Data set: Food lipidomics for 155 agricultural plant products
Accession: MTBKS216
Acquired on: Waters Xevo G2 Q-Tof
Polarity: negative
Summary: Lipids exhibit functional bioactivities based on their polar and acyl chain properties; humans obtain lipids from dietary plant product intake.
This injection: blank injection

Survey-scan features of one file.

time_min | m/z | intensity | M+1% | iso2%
0.06 | 341.050 | 4.0e2 | - | -
0.06 | 132.869 | 2.7e2 | - | -
0.07 | 180.922 | 4.3e2 | - | -
0.07 | 121.037 | 2.3e2 | - | -
0.07 | 182.919 | 4.4e2 | - | -
0.07 | 320.720 | 2.2e2 | - | -
0.08 | 182.954 | 1.5e2 | - | -
0.08 | 149.911 | 4.5e2 | - | -
0.08 | 146.935 | 2.1e2 | - | -
0.09 | 241.902 | 2.2e2 | - | -
0.09 | 102.947 | 1.6e2 | - | -
0.09 | 322.707 | 3.6e2 | - | -
0.10 | 221.841 | 2.5e2 | - | -
0.10 | 164.837 | 2.2e2 | - | -
0.10 | 195.807 | 2.6e2 | - | -
0.11 | 122.894 | 4.3e2 | - | -
0.11 | 245.892 | 1.9e2 | - | -
0.11 | 219.844 | 4.5e2 | - | -
0.11 | 166.889 | 1.6e2 | - | -
0.12 | 137.010 | 2.7e2 | - | -
0.12 | 185.865 | 1.6e2 | - | -
0.13 | 132.867 | 3.0e2 | - | -
0.13 | 142.882 | 2.4e2 | - | -
0.14 | 182.922 | 3.8e2 | - | -
0.14 | 180.925 | 2.4e2 | - | -
0.14 | 136.052 | 1.5e2 | - | -
0.15 | 144.882 | 3.5e2 | - | -
0.15 | 221.835 | 2.5e2 | - | -
0.16 | 206.970 | 3.7e2 | - | -
0.16 | 132.873 | 1.6e2 | - | -
0.16 | 122.896 | 3.0e2 | - | -
0.16 | 178.980 | 2.9e2 | - | -
0.16 | 256.960 | 2.4e2 | - | -
0.16 | 241.897 | 3.7e2 | - | -
0.16 | 219.847 | 3.0e2 | - | -
0.16 | 149.916 | 2.6e2 | - | -
0.16 | 134.035 | 2.3e2 | - | -
0.16 | 243.897 | 2.1e2 | - | -
0.17 | 197.811 | 2.3e2 | - | -
0.18 | 216.876 | 4.1e2 | - | -
0.19 | 134.864 | 3.6e2 | - | -
0.20 | 122.894 | 3.3e2 | - | -
0.20 | 313.053 | 3.1e2 | - | -
0.20 | 221.847 | 2.1e2 | - | -
0.20 | 107.024 | 1.8e2 | - | -
0.20 | 182.921 | 2.9e2 | - | -
0.20 | 320.714 | 2.0e2 | - | -
0.21 | 142.881 | 2.8e2 | - | -
0.21 | 106.040 | 2.3e2 | - | -
0.21 | 241.897 | 1.9e2 | - | -
0.21 | 102.949 | 1.9e2 | - | -
0.21 | 195.809 | 1.7e2 | - | -
0.21 | 123.056 | 1.7e2 | - | -
0.22 | 180.923 | 4.0e2 | - | -
0.22 | 243.900 | 3.3e2 | - | -
0.22 | 132.864 | 2.5e2 | - | -
0.22 | 149.912 | 2.0e2 | - | -
0.22 | 132.868 | 4.2e2 | - | -
0.22 | 180.918 | 4.0e2 | - | -
0.22 | 324.716 | 2.0e2 | - | -
0.23 | 136.863 | 1.8e2 | - | -
0.24 | 322.706 | 1.6e2 | - | -
0.24 | 167.999 | 2.2e2 | - | -
0.25 | 130.043 | 4.1e2 | - | -
0.25 | 299.201 | 2.6e2 | - | -
0.25 | 197.964 | 1.8e2 | - | -
0.25 | 122.034 | 1.7e2 | - | -
0.25 | 182.833 | 1.4e2 | - | -
0.26 | 169.875 | 3.8e2 | - | -
0.26 | 144.880 | 2.8e2 | - | -
0.27 | 167.875 | 3.2e2 | - | -
0.27 | 134.035 | 2.4e2 | - | -
0.27 | 303.054 | 4.0e2 | - | -
0.27 | 123.056 | 1.6e2 | - | -
0.27 | 142.882 | 1.3e2 | - | -
0.28 | 168.003 | 3.8e2 | - | -
0.28 | 112.983 | 3.7e2 | - | -
0.29 | 106.043 | 1.5e2 | - | -
0.29 | 137.009 | 2.4e2 | - | -
0.30 | 130.040 | 1.9e2 | - | -
0.30 | 320.709 | 2.4e2 | - | -
0.30 | 132.868 | 2.2e2 | - | -
0.30 | 121.039 | 1.3e2 | - | -
0.31 | 164.832 | 2.1e2 | - | -
0.31 | 134.864 | 4.3e2 | - | -
0.31 | 124.051 | 2.7e2 | - | -
0.32 | 182.953 | 2.4e2 | - | -
0.32 | 182.923 | 1.8e2 | - | -
0.33 | 149.917 | 2.3e2 | - | -
0.33 | 216.873 | 3.5e2 | - | -
0.33 | 322.715 | 3.2e2 | - | -
0.33 | 122.895 | 2.7e2 | - | -
0.33 | 341.051 | 1.5e2 | - | -
0.33 | 221.845 | 1.4e2 | - | -
0.33 | 170.880 | 4.2e2 | - | -
0.33 | 164.839 | 1.7e2 | - | -
0.35 | 320.717 | 2.1e2 | - | -
0.35 | 243.894 | 1.6e2 | - | -
0.35 | 123.056 | 1.4e2 | - | -
0.36 | 178.977 | 2.8e2 | - | -
0.36 | 252.998 | 2.5e2 | - | -
0.36 | 121.035 | 2.1e2 | - | -
0.36 | 142.882 | 2.1e2 | - | -
0.36 | 199.808 | 1.6e2 | - | -
0.36 | 136.053 | 2.0e2 | - | -
0.38 | 143.868 | 3.6e2 | - | -
0.39 | 180.842 | 4.2e2 | - | -
0.39 | 197.803 | 3.0e2 | - | -
0.39 | 122.892 | 2.9e2 | - | -
0.39 | 144.882 | 2.4e2 | - | -
0.39 | 241.898 | 2.3e2 | - | -
0.39 | 148.052 | 1.9e2 | - | -
0.39 | 134.988 | 1.6e2 | - | -
0.40 | 221.840 | 2.5e2 | - | -
0.40 | 195.812 | 2.1e2 | - | -
0.40 | 136.864 | 3.5e2 | - | -
0.40 | 252.997 | 1.8e2 | - | -
0.40 | 134.033 | 1.8e2 | - | -
0.41 | 234.759 | 3.2e2 | - | -
0.41 | 137.006 | 3.4e2 | - | -
0.41 | 120.057 | 1.5e2 | - | -
0.42 | 206.973 | 4.3e2 | - | -
0.42 | 168.907 | 2.2e2 | - | -
0.42 | 142.883 | 2.2e2 | - | -
0.42 | 102.948 | 2.2e2 | - | -
0.42 | 166.907 | 1.8e2 | - | -
0.42 | 190.925 | 1.4e2 | - | -
0.42 | 146.937 | 2.4e2 | - | -
0.43 | 149.917 | 3.0e2 | - | -
0.43 | 180.924 | 4.3e2 | - | -
0.43 | 219.847 | 4.2e2 | - | -
0.44 | 203.939 | 1.6e2 | - | -
0.44 | 122.896 | 2.1e2 | - | -
0.45 | 102.951 | 1.5e2 | - | -
0.45 | 149.911 | 2.1e2 | - | -
0.45 | 166.889 | 1.4e2 | - | -
0.45 | 221.844 | 4.2e2 | - | -
0.45 | 191.857 | 2.1e2 | - | -
0.45 | 232.764 | 2.0e2 | - | -
0.46 | 341.046 | 3.0e2 | - | -
0.46 | 253.148 | 2.2e2 | - | -
0.47 | 146.940 | 2.6e2 | - | -
0.47 | 219.845 | 4.4e2 | - | -
0.47 | 122.892 | 2.2e2 | - | -
0.48 | 137.007 | 2.0e2 | - | -
0.48 | 136.865 | 1.8e2 | - | -
0.48 | 102.949 | 1.9e2 | - | -
0.49 | 197.807 | 3.6e2 | - | -
0.49 | 184.951 | 2.0e2 | - | -
0.49 | 144.875 | 2.4e2 | - | -
0.50 | 121.042 | 2.1e2 | - | -
0.50 | 195.910 | 3.0e2 | - | -
0.50 | 256.957 | 2.7e2 | - | -
0.50 | 206.973 | 2.6e2 | - | -
0.50 | 184.947 | 1.4e2 | - | -
0.50 | 137.011 | 1.4e2 | - | -
0.52 | 132.865 | 3.2e2 | - | -
0.52 | 203.940 | 2.5e2 | - | -
0.52 | 210.947 | 4.5e2 | - | -
0.52 | 195.810 | 4.0e2 | - | -
0.52 | 221.839 | 3.8e2 | - | -
0.52 | 261.892 | 2.5e2 | - | -
0.52 | 178.978 | 4.3e2 | - | -
0.52 | 243.900 | 3.8e2 | - | -
0.52 | 191.853 | 2.1e2 | - | -
0.53 | 324.720 | 2.2e2 | - | -
0.53 | 245.896 | 2.0e2 | - | -
0.53 | 144.881 | 1.7e2 | - | -
0.53 | 137.005 | 1.5e2 | - | -
0.54 | 197.808 | 4.4e2 | - | -
0.54 | 106.039 | 2.0e2 | - | -
0.55 | 170.883 | 3.0e2 | - | -
0.55 | 256.960 | 2.1e2 | - | -
0.56 | 255.820 | 1.9e2 | - | -
0.56 | 142.886 | 2.1e2 | - | -
0.57 | 199.802 | 2.2e2 | - | -
0.57 | 164.835 | 2.0e2 | - | -
0.57 | 206.970 | 1.8e2 | - | -
0.58 | 341.054 | 1.8e2 | - | -
0.58 | 195.907 | 4.1e2 | - | -
0.59 | 146.940 | 1.8e2 | - | -
0.59 | 257.817 | 1.6e2 | - | -
0.59 | 206.974 | 3.7e2 | - | -
0.59 | 137.009 | 2.1e2 | - | -
0.60 | 170.881 | 2.2e2 | - | -
0.60 | 191.854 | 1.5e2 | - | -
0.60 | 143.865 | 3.7e2 | - | -
0.60 | 144.880 | 2.0e2 | - | -
0.61 | 322.718 | 3.0e2 | - | -
0.61 | 221.839 | 3.7e2 | - | -
0.62 | 106.039 | 1.8e2 | - | -
0.62 | 210.946 | 3.9e2 | - | -
0.62 | 178.973 | 3.0e2 | - | -
0.62 | 134.863 | 2.2e2 | - | -
0.62 | 184.952 | 1.4e2 | - | -
0.63 | 124.891 | 2.7e2 | - | -
0.63 | 136.052 | 2.2e2 | - | -
0.63 | 164.834 | 2.1e2 | - | -
0.63 | 102.947 | 1.5e2 | - | -
0.63 | 221.843 | 3.2e2 | - | -
